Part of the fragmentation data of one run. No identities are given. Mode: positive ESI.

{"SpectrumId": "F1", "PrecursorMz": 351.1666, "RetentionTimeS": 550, "peak_mz": [351.1716, 349.1615, 349.0776, 293.1225, 291.1471, 280.1484, 279.1037, 253.0505, 247.1162, 237.0914, 181.0597, 123.0582, 123.0145, 80.9168], "i": [1000, 787, 91, 238, 163, 93, 88, 86, 107, 177, 143, 93, 131, 86]}

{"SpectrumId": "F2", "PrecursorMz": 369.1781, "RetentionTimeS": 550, "peak_mz": [369.1766, 367.1977, 367.1652, 349.1205, 240.9703, 237.0930, 183.0449, 169.9721, 169.0636, 167.1505, 149.0344, 137.0332, 123.0309, 97.0360], "i": [1000, 468, 468, 139, 139, 190, 304, 152, 139, 136, 234, 323, 149, 351]}

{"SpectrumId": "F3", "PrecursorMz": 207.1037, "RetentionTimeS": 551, "peak_mz": [207.1066, 177.0347, 166.0797, 165.0938, 151.0871, 148.9549, 148.0649, 139.9597, 124.0651, 123.0170, 121.0361, 83.0318, 82.9144, 80.9166], "i": [1000, 52, 343, 445, 38, 43, 312, 46, 84, 47, 40, 51, 46, 254]}

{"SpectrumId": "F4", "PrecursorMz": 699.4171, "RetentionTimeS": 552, "peak_mz": [699.4213, 697.3438, 696.4131, 685.3976, 671.3891, 542.9694, 415.1927, 311.1364, 309.1694, 277.0441, 195.9842, 184.8710, 144.9423, 80.9163], "i": [1000, 240, 214, 218, 236, 240, 349, 367, 214, 214, 236, 363, 258, 367]}

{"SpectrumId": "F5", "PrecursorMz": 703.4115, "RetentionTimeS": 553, "peak_mz": [703.4137, 701.5899, 701.5444, 701.4844, 701.4147, 700.5989, 672.3812, 671.3893, 439.2017, 397.1762, 341.1426, 181.0638, 151.0876, 82.9139], "i": [1000, 252, 199, 176, 530, 182, 321, 533, 371, 225, 199, 176, 189, 192]}

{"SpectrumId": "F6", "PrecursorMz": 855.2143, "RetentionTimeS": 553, "peak_mz": [855.2172, 795.6557, 646.5355, 554.9243, 505.1267, 474.2255, 425.2384, 391.1569, 251.1095, 182.8761, 178.9787, 163.0120, 137.0345, 123.0170], "i": [1000, 151, 171, 151, 154, 180, 180, 161, 197, 154, 256, 164, 157, 193]}

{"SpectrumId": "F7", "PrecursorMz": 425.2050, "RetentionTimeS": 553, "peak_mz": [425.2079, 423.2813, 423.1981, 421.2248, 385.1576, 259.0094, 234.0343, 209.0598, 207.0818, 200.9574, 163.0566, 155.0450, 137.0330, 80.9164], "i": [1000, 191, 595, 161, 148, 181, 224, 164, 164, 171, 243, 181, 191, 191]}

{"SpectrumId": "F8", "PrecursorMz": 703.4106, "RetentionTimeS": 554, "peak_mz": [703.4188, 701.5845, 701.4354, 701.3898, 686.3849, 672.3922, 671.3868, 655.3600, 495.2578, 461.2432, 386.7322, 369.1818, 181.0636, 124.0608], "i": [1000, 312, 139, 166, 132, 556, 833, 157, 115, 101, 132, 108, 121, 185]}

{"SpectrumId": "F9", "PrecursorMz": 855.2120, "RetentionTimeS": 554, "peak_mz": [855.2167, 853.6713, 852.8193, 851.6992, 564.8746, 535.4180, 423.2805, 375.1057, 355.0572, 353.1472, 351.1482, 266.9878, 247.9251, 205.0304], "i": [1000, 88, 102, 76, 76, 105, 91, 77, 133, 74, 79, 81, 72, 83]}

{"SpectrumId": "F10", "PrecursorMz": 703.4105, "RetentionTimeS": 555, "peak_mz": [703.4097, 701.5891, 701.4293, 701.3914, 685.4126, 673.3787, 672.3875, 671.3853, 631.3144, 540.8724, 495.2598, 483.2260, 123.0163, 80.9165], "i": [1000, 68, 64, 82, 51, 54, 130, 592, 52, 48, 109, 51, 82, 49]}

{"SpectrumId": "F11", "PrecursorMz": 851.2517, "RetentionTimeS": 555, "peak_mz": [445.1163, 373.0967, 371.0939, 359.0117, 356.0568, 355.0651, 299.0478, 296.0931, 285.0013, 283.0168, 281.0362, 266.9834, 223.0456, 147.0421], "i": [297, 366, 864, 491, 355, 1000, 472, 432, 414, 297, 491, 553, 546, 480]}

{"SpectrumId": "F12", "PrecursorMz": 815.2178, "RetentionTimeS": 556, "peak_mz": [813.6458, 577.1334, 527.2434, 503.1019, 429.0828, 357.0564, 356.0588, 355.0640, 327.9607, 315.1425, 281.0394, 266.9868, 239.0772, 196.0608], "i": [149, 111, 143, 107, 174, 346, 218, 1000, 124, 107, 229, 178, 298, 115]}

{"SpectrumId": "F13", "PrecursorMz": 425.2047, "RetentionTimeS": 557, "peak_mz": [425.2087, 423.2327, 423.1961, 371.1548, 367.1654, 311.0032, 281.1178, 237.0996, 223.0768, 193.0655, 137.0312, 133.9674, 123.0144, 90.9495], "i": [1000, 593, 389, 234, 211, 204, 153, 372, 145, 183, 183, 140, 321, 137]}

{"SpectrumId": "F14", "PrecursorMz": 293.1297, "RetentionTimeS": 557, "peak_mz": [291.1739, 237.0945, 235.1178, 235.0451, 233.0957, 226.9350, 207.0183, 180.0675, 179.0519, 177.0652, 123.0177, 90.9485, 81.0361, 80.9154], "i": [1000, 689, 900, 489, 722, 744, 500, 500, 455, 800, 811, 977, 533, 878]}

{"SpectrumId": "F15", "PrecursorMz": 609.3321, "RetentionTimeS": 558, "peak_mz": [609.3379, 607.3983, 607.3019, 494.8964, 436.9329, 386.9561, 382.1877, 326.1433, 285.1276, 247.1514, 237.0929, 163.1003, 82.9132, 80.9167], "i": [1000, 101, 171, 75, 78, 85, 125, 77, 85, 77, 82, 82, 114, 87]}

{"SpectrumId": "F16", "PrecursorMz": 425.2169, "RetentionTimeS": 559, "peak_mz": [423.1954, 363.2213, 295.1509, 293.1261, 253.0919, 237.0887, 223.0771, 209.0919, 194.0699, 165.1143, 158.9426, 137.0342, 123.0154, 80.9161], "i": [919, 222, 449, 338, 248, 256, 509, 248, 261, 209, 286, 573, 1000, 282]}

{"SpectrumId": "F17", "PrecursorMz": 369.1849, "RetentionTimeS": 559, "peak_mz": [367.2030, 367.1668, 355.0739, 350.2095, 311.1723, 311.1346, 293.1317, 237.0952, 181.0601, 124.9938, 123.0496, 123.0138, 82.9133, 80.9167], "i": [557, 1000, 272, 183, 247, 330, 199, 455, 227, 192, 205, 269, 199, 397]}

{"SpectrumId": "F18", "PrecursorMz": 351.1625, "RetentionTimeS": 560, "peak_mz": [349.1682, 349.1180, 331.1401, 315.1793, 305.1680, 293.1240, 289.1284, 249.0959, 237.0965, 166.0369, 161.1129, 109.0357, 95.0536, 90.9474], "i": [1000, 278, 219, 283, 497, 529, 235, 246, 486, 412, 225, 214, 214, 278]}

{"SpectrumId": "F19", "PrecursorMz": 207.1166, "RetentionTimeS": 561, "peak_mz": [190.9839, 166.0963, 166.0762, 165.0942, 150.0419, 148.9575, 148.0638, 140.8811, 103.0732, 83.0305, 80.9180], "i": [58, 342, 258, 1000, 109, 109, 713, 65, 98, 124, 131]}

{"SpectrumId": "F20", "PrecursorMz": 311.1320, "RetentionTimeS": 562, "peak_mz": [311.1345, 309.1616, 309.1173, 293.2706, 268.2854, 237.0986, 183.0382, 181.0636, 179.0457, 165.0300, 138.0371, 137.0332, 123.0153, 80.9164], "i": [1000, 237, 205, 147, 177, 202, 140, 274, 154, 138, 140, 221, 195, 143]}

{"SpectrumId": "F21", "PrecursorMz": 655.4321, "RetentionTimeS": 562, "peak_mz": [655.4344, 653.4955, 653.3299, 612.9279, 461.2978, 460.2885, 446.2726, 445.2643, 417.2328, 329.1414, 312.1428, 281.1239, 210.0663, 193.0628], "i": [1000, 155, 232, 138, 182, 239, 144, 444, 133, 147, 140, 120, 125, 184]}

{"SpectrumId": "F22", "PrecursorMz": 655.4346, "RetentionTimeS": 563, "peak_mz": [655.4359, 653.3822, 653.3300, 461.2953, 460.2921, 446.2745, 445.2638, 445.2278, 417.2519, 291.1768, 237.1288, 223.1153, 184.8769, 123.0225], "i": [1000, 126, 123, 144, 476, 184, 550, 71, 82, 68, 105, 67, 70, 112]}

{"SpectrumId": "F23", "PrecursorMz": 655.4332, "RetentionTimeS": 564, "peak_mz": [655.4363, 653.3903, 612.9806, 461.2931, 460.2899, 446.2637, 445.2685, 395.1694, 353.1480, 299.1331, 253.0892, 179.0871, 166.9668, 123.0139], "i": [1000, 47, 35, 130, 354, 143, 274, 34, 39, 40, 49, 54, 35, 68]}

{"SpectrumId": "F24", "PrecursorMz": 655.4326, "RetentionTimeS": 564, "peak_mz": [655.4375, 653.3257, 504.1248, 462.2946, 461.2932, 460.2881, 450.7942, 446.2680, 445.2621, 443.2814, 421.2680, 417.2331, 335.1418, 237.0917], "i": [1000, 65, 27, 28, 60, 307, 28, 159, 267, 34, 24, 44, 28, 36]}

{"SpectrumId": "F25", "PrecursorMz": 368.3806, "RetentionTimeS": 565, "peak_mz": [368.3830, 366.3677, 366.1971, 309.1255, 265.1314, 249.0928, 237.1306, 237.0940, 181.0597, 179.0825, 138.0471, 124.0194, 123.0157, 80.9180], "i": [1000, 90, 66, 60, 62, 55, 58, 148, 56, 59, 52, 49, 68, 105]}

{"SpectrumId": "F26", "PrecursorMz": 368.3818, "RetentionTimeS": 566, "peak_mz": [368.3791, 366.3620, 313.1456, 293.1234, 235.1178, 221.0960, 207.1238, 181.0606, 179.0786, 137.0369, 123.0177, 121.0372, 90.9462, 80.9138], "i": [1000, 122, 109, 112, 162, 126, 137, 143, 118, 126, 297, 133, 173, 133]}

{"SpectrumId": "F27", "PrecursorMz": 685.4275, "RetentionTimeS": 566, "peak_mz": [683.5508, 683.3519, 429.1523, 421.0489, 395.2047, 381.1779, 377.2272, 350.0852, 292.9225, 249.0925, 209.0567, 190.8883, 179.0459, 138.0380], "i": [743, 1000, 716, 595, 608, 906, 730, 879, 649, 595, 987, 622, 892, 608]}

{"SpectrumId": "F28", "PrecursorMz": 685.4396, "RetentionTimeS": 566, "peak_mz": [685.4415, 683.4169, 487.9889, 397.1619, 383.1966, 383.1339, 341.1596, 311.1300, 275.1819, 261.0954, 255.1068, 193.0650, 163.0527, 124.0594], "i": [1000, 81, 71, 78, 67, 70, 108, 68, 63, 77, 64, 80, 68, 68]}

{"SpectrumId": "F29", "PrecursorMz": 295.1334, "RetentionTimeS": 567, "peak_mz": [293.1898, 293.1606, 293.1226, 265.0972, 237.0907, 235.1104, 233.0262, 221.0975, 209.0643, 195.0796, 179.0502, 158.9445, 123.0156, 82.9138], "i": [367, 463, 614, 211, 848, 321, 257, 472, 211, 284, 500, 220, 1000, 183]}

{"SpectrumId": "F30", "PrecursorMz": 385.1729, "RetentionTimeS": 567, "peak_mz": [385.1734, 383.2659, 383.1949, 383.1625, 338.3417, 329.1547, 255.1014, 253.0945, 237.0960, 212.9971, 181.0636, 137.0337, 124.0641, 82.9142], "i": [1000, 289, 375, 524, 164, 152, 208, 232, 303, 155, 179, 312, 146, 155]}

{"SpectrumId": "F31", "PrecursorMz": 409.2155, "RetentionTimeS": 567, "peak_mz": [409.2114, 407.2735, 407.1989, 371.1553, 368.3650, 351.1680, 249.1645, 237.0959, 235.1166, 181.0646, 153.0278, 137.0316, 86.0647, 80.9178], "i": [635, 154, 1000, 159, 135, 190, 151, 292, 161, 276, 148, 380, 125, 279]}

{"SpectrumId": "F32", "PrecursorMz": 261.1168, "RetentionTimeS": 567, "peak_mz": [261.1177, 227.0066, 217.0566, 216.9994, 209.0646, 205.0626, 173.0027, 169.9685, 165.0734, 163.0872, 124.0608, 123.0558, 101.0301, 82.9117], "i": [1000, 47, 51, 40, 42, 75, 45, 43, 46, 45, 43, 42, 45, 49]}

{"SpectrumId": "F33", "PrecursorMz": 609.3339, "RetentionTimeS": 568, "peak_mz": [609.3367, 607.5198, 607.4765, 607.4102, 607.3278, 373.9904, 305.1349, 295.1030, 290.1075, 265.1266, 264.9622, 209.0594, 177.0713, 163.0478], "i": [1000, 260, 86, 98, 289, 88, 98, 88, 83, 95, 101, 112, 90, 120]}

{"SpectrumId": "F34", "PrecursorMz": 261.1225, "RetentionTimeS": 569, "peak_mz": [243.0427, 226.9997, 225.1313, 206.1000, 205.0309, 172.9975, 164.9893, 164.0363, 163.8868, 145.0064, 133.0422, 124.0619, 107.9405, 90.9492], "i": [352, 451, 465, 479, 1000, 423, 451, 521, 366, 451, 761, 549, 479, 465]}

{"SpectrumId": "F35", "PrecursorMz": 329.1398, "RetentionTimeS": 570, "peak_mz": [327.1618, 284.8031, 269.0074, 256.1077, 253.0631, 197.0587, 184.9587, 183.0437, 181.0607, 162.8824, 137.0343, 123.0153, 121.0327, 90.9478], "i": [1000, 623, 434, 415, 340, 585, 613, 330, 368, 434, 434, 359, 349, 415]}

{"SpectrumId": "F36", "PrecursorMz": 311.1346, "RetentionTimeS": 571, "peak_mz": [311.1360, 309.2984, 309.1570, 309.1197, 293.2719, 175.0133, 151.0519, 137.0335, 125.1114, 123.0156, 111.0536, 102.9831, 93.0009, 90.9491], "i": [1000, 113, 400, 456, 142, 142, 91, 200, 93, 200, 85, 99, 91, 99]}

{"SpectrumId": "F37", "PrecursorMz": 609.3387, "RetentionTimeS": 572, "peak_mz": [609.3389, 607.5580, 607.3207, 405.2861, 398.9478, 343.1100, 329.1389, 323.1385, 309.1122, 263.1894, 166.0413, 124.9941, 123.0126, 113.0313], "i": [1000, 64, 115, 54, 69, 54, 115, 56, 68, 55, 53, 65, 79, 54]}

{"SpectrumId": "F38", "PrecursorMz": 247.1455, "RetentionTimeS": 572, "peak_mz": [206.1193, 191.0175, 165.0962, 148.0638, 125.0638, 124.0609, 83.0285, 80.9157], "i": [25, 21, 22, 44, 144, 1000, 31, 64]}

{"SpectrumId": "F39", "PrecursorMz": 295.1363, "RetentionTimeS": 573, "peak_mz": [295.1397, 293.2019, 293.1669, 293.1214, 237.0949, 235.1136, 226.9500, 221.0979, 221.0598, 195.0798, 123.0143, 90.9486, 83.0558, 80.9162], "i": [1000, 58, 55, 61, 159, 111, 47, 87, 46, 149, 136, 50, 74, 46]}

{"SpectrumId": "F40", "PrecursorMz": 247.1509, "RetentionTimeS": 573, "peak_mz": [247.1506, 206.1185, 189.0951, 165.0964, 148.0648, 125.0645, 124.0610, 83.0300, 80.9150], "i": [81, 23, 57, 45, 107, 120, 1000, 20, 26]}

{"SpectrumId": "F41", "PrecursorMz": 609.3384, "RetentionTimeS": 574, "peak_mz": [609.3395, 607.5393, 607.2927, 550.2710, 497.2450, 439.9581, 375.2354, 321.0745, 283.2545, 281.1267, 237.0860, 197.0612, 123.0179, 80.9146], "i": [1000, 94, 144, 59, 86, 54, 59, 53, 70, 65, 51, 79, 88, 70]}

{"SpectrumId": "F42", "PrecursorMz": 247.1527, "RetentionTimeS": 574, "peak_mz": [247.1526, 206.1263, 165.0915, 148.0655, 125.0645, 124.0612, 80.9162], "i": [101, 26, 43, 55, 111, 1000, 38]}

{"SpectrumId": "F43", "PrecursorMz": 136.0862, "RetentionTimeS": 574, "peak_mz": [136.0876, 121.0612, 120.0555, 108.0509], "i": [1000, 121, 44, 26]}

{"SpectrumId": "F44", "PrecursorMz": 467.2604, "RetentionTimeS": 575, "peak_mz": [465.2444, 464.2643, 363.2123, 350.1873, 334.9333, 329.1302, 294.1455, 284.8028, 239.0690, 235.1123, 220.0864, 165.0299, 124.0603, 123.0175], "i": [1000, 159, 178, 178, 146, 201, 188, 156, 169, 338, 283, 188, 153, 252]}

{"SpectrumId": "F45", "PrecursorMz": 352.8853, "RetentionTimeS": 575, "peak_mz": [351.1660, 351.1323, 285.0223, 284.8066, 279.1185, 277.1266, 267.1179, 226.9346, 216.9111, 181.1059, 179.0834, 179.0521, 177.1411, 80.9166], "i": [1000, 386, 117, 160, 129, 256, 201, 119, 167, 114, 231, 167, 124, 259]}

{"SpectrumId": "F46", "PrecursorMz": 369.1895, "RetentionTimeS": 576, "peak_mz": [367.2010, 367.1698, 355.0666, 331.1430, 293.1306, 263.1106, 185.0611, 181.1776, 181.0611, 178.0782, 163.0497, 124.0165, 82.9137, 80.9163], "i": [618, 728, 473, 491, 455, 700, 436, 455, 873, 436, 591, 546, 973, 1000]}

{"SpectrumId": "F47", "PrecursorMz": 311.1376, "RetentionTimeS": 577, "peak_mz": [311.1388, 309.1590, 309.1225, 275.2622, 253.1237, 253.0880, 249.0591, 193.0695, 181.0694, 179.0408, 167.1601, 123.0169, 113.0435, 80.9149], "i": [1000, 254, 508, 275, 200, 166, 142, 251, 597, 156, 136, 142, 132, 139]}

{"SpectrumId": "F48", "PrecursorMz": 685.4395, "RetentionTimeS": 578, "peak_mz": [685.4344, 683.3712, 683.2612, 683.0170, 682.3598, 407.3074, 397.1732, 381.1927, 367.1651, 267.1043, 221.1825, 207.0878, 184.8666, 123.0118], "i": [1000, 152, 99, 89, 141, 100, 102, 86, 87, 130, 84, 112, 86, 123]}

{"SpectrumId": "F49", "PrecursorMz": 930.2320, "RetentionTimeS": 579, "peak_mz": [930.2299, 926.2652, 811.6837, 499.2340, 475.4215, 445.1127, 431.0765, 397.1698, 357.0602, 335.1216, 314.9679, 240.1517, 195.0766, 167.0373], "i": [1000, 150, 103, 103, 109, 162, 98, 132, 156, 107, 105, 105, 171, 107]}

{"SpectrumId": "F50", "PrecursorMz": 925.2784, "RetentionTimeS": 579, "peak_mz": [921.7281, 445.1162, 371.0931, 359.0231, 357.0548, 356.0580, 355.0620, 341.0041, 298.0760, 284.0236, 282.0340, 251.1100, 223.0510, 205.0275], "i": [188, 605, 621, 216, 194, 339, 1000, 332, 219, 216, 210, 229, 204, 198]}

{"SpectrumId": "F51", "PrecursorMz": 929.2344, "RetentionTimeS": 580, "peak_mz": [929.2260, 574.9778, 445.1059, 431.0871, 386.1975, 373.0934, 372.0933, 371.0926, 356.0511, 355.0610, 299.0490, 284.9969, 281.0418, 265.1341], "i": [1000, 90, 122, 130, 81, 94, 86, 252, 91, 148, 90, 146, 154, 105]}

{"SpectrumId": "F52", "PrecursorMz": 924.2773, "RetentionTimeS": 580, "peak_mz": [890.2292, 445.1130, 430.0835, 429.0842, 372.1004, 371.0939, 355.0595, 342.0182, 299.0475, 286.9984, 284.9958, 281.0403, 266.9951, 207.0135], "i": [199, 314, 197, 229, 337, 689, 1000, 199, 212, 186, 252, 485, 212, 254]}

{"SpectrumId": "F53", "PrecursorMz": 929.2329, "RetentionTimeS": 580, "peak_mz": [929.2320, 430.0800, 429.0766, 373.0848, 372.0887, 371.0898, 358.0590, 357.0659, 356.0584, 355.0605, 299.0506, 284.9936, 281.0370, 223.0478], "i": [1000, 89, 73, 86, 82, 117, 73, 102, 146, 134, 70, 92, 79, 90]}

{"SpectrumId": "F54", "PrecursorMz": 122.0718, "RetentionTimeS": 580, "peak_mz": [122.0703, 79.0225], "i": [1000, 6]}

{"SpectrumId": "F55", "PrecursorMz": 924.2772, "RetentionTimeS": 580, "peak_mz": [447.0977, 446.1202, 445.1109, 430.0775, 429.0804, 372.0945, 371.0940, 357.0622, 355.0642, 341.0084, 299.0536, 281.0384, 265.0086, 223.0444], "i": [268, 375, 610, 261, 673, 276, 938, 401, 1000, 632, 250, 276, 250, 584]}

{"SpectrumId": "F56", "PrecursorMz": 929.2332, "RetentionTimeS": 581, "peak_mz": [929.2303, 797.6193, 526.2546, 397.1708, 373.0901, 372.0945, 371.0900, 355.0585, 281.0347, 257.0938, 209.0614, 198.9919, 197.0552, 170.9433], "i": [1000, 170, 139, 142, 187, 351, 487, 309, 164, 161, 133, 204, 142, 142]}

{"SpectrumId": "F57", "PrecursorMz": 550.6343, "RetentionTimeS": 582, "peak_mz": [550.6261, 548.2889, 445.2458, 385.1852, 381.1855, 323.1861, 299.3454, 298.3354, 243.9230, 206.0684, 195.0458, 193.0350, 123.0168, 121.0412], "i": [1000, 12, 14, 14, 12, 15, 33, 107, 15, 11, 15, 16, 23, 11]}

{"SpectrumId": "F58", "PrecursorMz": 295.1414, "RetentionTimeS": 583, "peak_mz": [295.1406, 293.1219, 249.1314, 237.0919, 235.1161, 226.9346, 223.0853, 222.0929, 195.0906, 179.0133, 177.0679, 124.9953, 90.9463, 80.9938], "i": [1000, 149, 43, 276, 93, 102, 56, 44, 45, 59, 64, 56, 301, 45]}

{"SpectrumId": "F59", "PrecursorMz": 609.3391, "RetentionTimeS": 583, "peak_mz": [609.3394, 607.4136, 607.3615, 607.2929, 551.6248, 538.3016, 495.3488, 481.2190, 303.1455, 260.0818, 253.1254, 184.8652, 183.0423, 131.0478], "i": [1000, 86, 55, 92, 56, 56, 56, 68, 78, 56, 67, 73, 85, 60]}

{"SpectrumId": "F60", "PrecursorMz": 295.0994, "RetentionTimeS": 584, "peak_mz": [295.0972, 293.1917, 293.1712, 293.1236, 263.1048, 237.0936, 235.1154, 226.9381, 158.9438, 125.0731, 123.0588, 123.0157, 90.9466, 83.0590], "i": [1000, 625, 477, 636, 250, 676, 471, 733, 853, 267, 250, 517, 818, 301]}

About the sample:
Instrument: maXis
Run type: blank
Project: 20200205 FecalKit LCMS Evaluation
Accession: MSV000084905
